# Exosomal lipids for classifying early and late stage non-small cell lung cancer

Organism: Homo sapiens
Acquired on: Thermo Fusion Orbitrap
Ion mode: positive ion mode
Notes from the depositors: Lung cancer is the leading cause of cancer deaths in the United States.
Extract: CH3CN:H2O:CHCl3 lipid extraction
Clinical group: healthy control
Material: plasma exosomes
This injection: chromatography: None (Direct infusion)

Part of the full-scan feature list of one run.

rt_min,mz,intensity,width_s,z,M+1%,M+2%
5.29,898.786,2.0e5,102,-,-,-
5.29,352.321,1.9e5,27,-,-,-
5.29,267.195,1.9e5,54,-,-,-
5.29,752.607,1.9e5,275,-,-,-
5.29,995.986,1.9e5,75,-,-,-
5.29,302.196,1.8e5,226,-,-,-
5.29,401.341,1.8e5,91,-,-,-
5.29,1194.818,1.8e5,275,-,-,-
5.29,490.286,1.8e5,54,-,-,-
5.29,265.180,1.7e5,70,-,-,-
5.29,612.432,1.7e5,97,-,-,-
5.29,780.780,1.7e5,75,-,-,-
5.29,972.771,1.7e5,102,-,-,-
5.29,698.541,1.7e5,43,-,-,-
5.29,452.278,1.6e5,70,-,-,-
5.29,255.123,1.6e5,22,-,-,-
5.29,227.128,1.6e5,27,-,-,-
5.29,610.184,1.6e5,275,-,-,-
5.29,446.296,1.6e5,65,-,-,-
5.29,285.170,1.6e5,54,-,-,-
5.29,696.438,1.6e5,81,-,-,-
5.29,257.138,1.5e5,27,-,-,-
5.29,295.190,1.5e5,70,-,-,-
5.29,821.742,1.5e5,102,-,-,-
5.29,768.708,1.5e5,199,-,-,-
5.29,402.358,1.5e5,275,-,-,-
5.29,207.138,1.5e5,59,-,-,-
5.29,613.596,1.4e5,275,-,-,-
5.29,228.232,1.4e5,48,-,-,-
5.29,794.723,1.4e5,140,-,-,-
5.29,898.771,1.4e5,59,-,-,-
5.57,1213.857,1.1e3,29,-,-,-
5.57,1213.913,9.3e2,29,-,-,-
5.57,202.073,5.4e2,29,-,-,-
5.57,959.093,4.6e2,29,-,-,-
5.66,204.089,2.6e4,23,1,10,-
5.66,205.101,2.2e3,35,-,-,-
5.66,216.081,8.1e2,29,-,-,-
5.66,776.855,5.1e2,29,-,-,-
5.66,202.086,2.8e2,29,-,-,-
5.76,204.093,6.3e3,29,1,18,-
5.76,202.074,7.7e2,23,-,-,-
5.76,202.081,6.5e2,29,-,-,-
5.76,959.061,5.2e2,29,-,-,-
5.76,1585.397,3.9e2,29,-,-,-
5.76,201.644,3.2e2,29,-,-,-
5.76,1214.208,2.8e2,29,-,-,-
5.86,189.070,3.4e3,35,-,-,-
5.86,215.073,1.5e3,29,-,-,-
5.86,192.093,8.7e2,29,-,-,-
5.86,202.082,5.9e2,29,-,-,-
5.86,202.083,5.1e2,23,-,-,-
6.24,548.504,3.0e6,114,1,35,6
6.24,647.459,1.3e6,124,1,47,11
6.24,604.566,2.3e5,119,1,42,-
6.24,475.415,1.8e5,124,-,-,-
6.24,562.519,1.2e5,114,-,-,-
6.24,645.579,9.4e4,167,-,-,-
6.24,725.721,9.4e4,60,-,-,-
6.24,298.274,8.8e4,205,-,-,-
6.24,752.749,8.6e4,65,-,-,-
6.24,729.673,8.6e4,38,-,-,-
6.24,331.224,8.5e4,38,-,-,-
6.24,715.658,7.6e4,70,-,-,-
6.24,660.598,7.4e4,76,-,-,-
6.24,641.627,7.3e4,130,-,-,-
6.24,401.382,7.2e4,44,-,-,-
6.24,269.175,6.7e4,32,-,-,-
6.24,271.154,6.4e4,32,-,-,-
6.24,670.641,5.9e4,22,-,-,-
6.33,786.601,1.2e6,33,-,-,-
6.33,553.459,5.9e5,119,-,-,-
6.33,569.433,2.1e5,130,1,40,-
6.33,685.415,1.2e5,130,-,-,-
6.33,780.552,9.9e4,43,-,-,-
6.33,711.706,9.6e4,38,-,-,-
6.33,868.812,8.0e4,60,-,-,-
6.33,631.564,7.5e4,76,-,-,-
6.33,217.107,6.9e4,49,-,-,-
6.33,419.352,6.6e4,27,-,-,-
6.33,723.684,6.3e4,27,-,-,-
6.33,226.951,6.0e4,70,-,-,-
6.42,785.653,6.8e4,44,-,-,-
6.42,645.498,6.1e4,27,-,-,-
6.42,986.926,5.7e4,38,-,-,-
6.51,356.372,7.6e4,145,-,-,-
6.51,877.726,7.2e4,49,-,-,-
6.51,772.585,6.5e4,54,-,-,-
6.51,647.574,5.5e4,44,-,-,-
6.60,1057.916,3.1e5,92,-,-,-
6.60,1059.922,8.9e4,59,-,-,-
6.60,412.434,8.1e4,194,-,-,-
6.60,225.112,7.5e4,32,-,-,-
6.60,796.739,7.2e4,70,-,-,-
6.60,522.437,6.0e4,97,-,-,-
6.60,934.880,5.4e4,32,-,-,-
6.60,476.418,5.4e4,32,-,-,-
6.69,304.261,9.4e4,76,-,-,-
6.69,253.180,9.2e4,38,-,-,-
6.69,489.394,8.2e4,108,-,-,-
6.69,1055.900,7.1e4,113,-,-,-
6.69,1018.971,7.0e4,81,-,-,-
6.69,740.676,5.8e4,54,-,-,-
6.69,565.502,5.4e4,48,-,-,-
6.78,761.588,3.5e5,54,-,-,-
6.78,878.808,8.1e4,60,-,-,-
6.78,673.581,7.7e4,157,-,-,-
6.87,1058.919,2.2e5,86,-,-,-
6.87,173.449,1.4e5,43,-,-,-
6.87,722.681,1.0e5,248,-,-,-
6.87,1009.912,9.8e4,194,-,-,-
6.87,503.047,8.2e4,145,-,-,-
6.87,363.310,7.4e4,226,-,-,-
6.87,835.604,6.9e4,70,-,-,-
6.87,532.369,6.5e4,81,-,-,-
6.96,453.398,8.1e4,97,-,-,-
6.96,215.125,7.8e4,199,-,-,-
6.96,497.343,7.5e4,184,-,-,-
6.96,478.410,7.4e4,32,-,-,-
6.96,836.616,7.3e4,60,-,-,-
6.96,599.444,7.0e4,54,-,-,-
6.96,995.986,6.7e4,178,-,-,-
6.96,364.342,6.7e4,32,-,-,-
6.96,316.285,6.2e4,38,-,-,-
6.96,562.343,5.6e4,60,-,-,-
7.05,747.629,7.8e4,108,-,-,-
7.05,352.160,6.5e4,75,-,-,-
7.05,274.274,6.2e4,38,-,-,-
7.05,381.298,6.0e4,75,-,-,-
7.05,615.487,5.9e4,43,-,-,-
7.05,670.641,5.9e4,81,-,-,-
7.14,555.466,7.7e4,157,-,-,-
7.14,880.745,7.5e4,108,-,-,-
7.14,504.338,6.2e4,124,-,-,-
7.23,878.812,1.2e5,210,-,-,-
7.23,780.552,1.0e5,221,-,-,-
7.23,731.741,9.1e4,162,-,-,-
7.23,446.123,8.5e4,162,-,-,-
7.23,730.568,8.0e4,162,-,-,-
7.23,874.728,7.4e4,102,-,-,-
7.23,188.128,6.6e4,70,-,-,-
7.23,299.314,6.1e4,59,-,-,-
7.23,688.551,6.1e4,81,-,-,-
7.32,483.408,7.1e4,54,-,-,-
7.32,980.849,6.4e4,65,-,-,-
7.41,217.107,7.6e4,43,-,-,-
7.41,665.606,6.1e4,86,-,-,-
7.50,641.606,7.3e4,81,-,-,-
7.50,328.357,6.2e4,59,-,-,-
7.50,545.457,5.7e4,27,-,-,-
7.50,576.395,5.7e4,43,-,-,-
7.50,402.270,5.5e4,65,-,-,-
7.59,786.601,1.2e6,102,-,-,-
7.59,328.205,5.7e4,54,-,-,-
7.68,304.248,8.2e4,162,-,-,-
7.68,207.138,6.8e4,97,-,-,-
7.68,391.342,5.9e4,92,-,-,-
7.68,624.236,5.7e4,86,-,-,-
7.68,239.162,5.5e4,43,-,-,-
7.77,685.203,7.8e4,81,-,-,-
7.86,1213.971,1.1e5,32,-,-,-
7.86,899.789,6.9e4,129,-,-,-
7.86,442.301,6.6e4,151,-,-,-
7.86,562.380,6.5e4,108,-,-,-
7.86,438.094,6.3e4,113,-,-,-
7.86,512.079,6.0e4,59,-,-,-
7.95,229.272,7.3e4,194,-,-,-
8.04,896.770,7.6e4,178,-,-,-
8.04,304.261,7.5e4,32,-,-,-
8.13,1213.960,1.1e5,65,-,-,-
8.13,397.306,7.4e4,242,-,-,-
8.31,725.721,7.1e4,59,-,-,-
8.31,270.243,5.4e4,22,-,-,-
8.40,226.951,1.0e5,70,-,-,-
8.49,986.926,7.0e4,140,-,-,-
8.58,786.601,1.1e6,27,-,-,-
8.58,647.574,7.0e4,97,-,-,-
8.67,723.661,9.1e4,59,-,-,-
8.67,711.706,8.3e4,140,-,-,-
8.67,496.304,6.8e4,102,-,-,-
8.67,438.094,6.7e4,27,-,-,-
8.67,696.607,6.6e4,38,-,-,-
8.67,624.236,6.4e4,32,-,-,-
8.67,473.279,6.2e4,32,-,-,-
8.76,665.606,6.3e4,48,-,-,-
8.84,359.204,5.7e4,48,-,-,-
8.93,253.180,6.4e4,48,-,-,-
8.93,453.398,6.3e4,54,-,-,-
9.02,565.502,7.1e4,75,-,-,-
9.02,217.180,7.1e4,237,-,-,-
9.02,410.472,6.2e4,86,-,-,-
9.02,685.203,5.9e4,48,-,-,-
9.11,300.202,8.0e5,172,-,-,-
9.11,491.410,7.7e4,65,-,-,-
9.11,836.616,6.9e4,129,-,-,-
9.20,786.601,1.2e6,38,-,-,-
9.20,562.380,7.6e4,65,-,-,-
9.20,688.603,7.1e4,65,-,-,-
9.20,328.357,7.1e4,81,-,-,-
9.20,558.348,6.1e4,65,-,-,-
9.20,752.749,6.0e4,27,-,-,-
9.29,531.028,7.7e4,221,-,-,-
9.29,504.338,6.2e4,38,-,-,-
9.38,391.342,6.1e4,81,-,-,-
9.38,548.364,5.9e4,48,-,-,-
9.47,647.574,6.0e4,54,-,-,-
9.56,1214.084,8.9e4,54,-,-,-
9.56,568.406,7.1e4,227,-,-,-
9.56,582.465,6.5e4,59,-,-,-
9.56,740.676,6.1e4,75,-,-,-
9.56,692.625,5.8e4,43,-,-,-
9.74,465.143,6.2e4,43,-,-,-
9.83,731.606,6.6e4,81,-,-,-
